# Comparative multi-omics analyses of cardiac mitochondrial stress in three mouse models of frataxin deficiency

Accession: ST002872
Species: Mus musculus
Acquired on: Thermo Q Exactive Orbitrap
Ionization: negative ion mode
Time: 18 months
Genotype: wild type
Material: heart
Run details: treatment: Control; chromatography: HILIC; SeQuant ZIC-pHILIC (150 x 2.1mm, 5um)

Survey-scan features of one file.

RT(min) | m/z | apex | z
13.51 | 517.474 | 6.4e4 | 2
13.51 | 723.921 | 5.5e4 | -
13.51 | 96.960 | 5.3e4 | -
13.51 | 382.550 | 4.6e4 | -
13.51 | 158.925 | 3.9e4 | -
13.51 | 583.966 | 3.9e4 | -
13.51 | 349.054 | 3.8e4 | -
13.51 | 296.008 | 3.8e4 | -
13.51 | 549.952 | 3.6e4 | -
13.51 | 745.904 | 3.2e4 | -
13.51 | 770.470 | 2.9e4 | -
13.51 | 645.921 | 2.6e4 | -
13.51 | 282.462 | 2.5e4 | -
13.51 | 627.926 | 2.4e4 | -
13.51 | 866.124 | 2.2e4 | -
13.51 | 172.098 | 2.1e4 | -
13.53 | 314.019 | 8.1e4 | -
13.53 | 127.004 | 7.9e4 | -
13.53 | 177.032 | 3.4e4 | -
13.53 | 137.987 | 3.2e4 | -
13.53 | 168.066 | 2.8e4 | -
13.53 | 163.004 | 2.6e4 | -
13.53 | 256.902 | 2.5e4 | -
13.53 | 149.988 | 2.5e4 | -
13.53 | 298.913 | 2.4e4 | -
13.53 | 249.062 | 2.1e4 | -
13.53 | 169.051 | 2.0e4 | -
13.53 | 238.109 | 2.0e4 | -
13.55 | 136.964 | 2.2e5 | -
13.55 | 274.872 | 7.9e4 | -
13.55 | 236.903 | 4.2e4 | -
13.55 | 620.021 | 3.8e4 | -
13.55 | 225.985 | 3.4e4 | -
13.55 | 566.958 | 2.7e4 | -
13.55 | 272.924 | 2.3e4 | -
13.55 | 96.973 | 2.0e4 | -
13.58 | 625.948 | 2.1e5 | -
13.58 | 500.972 | 1.7e5 | 1
13.58 | 840.045 | 9.5e4 | -
13.58 | 542.928 | 4.4e4 | -
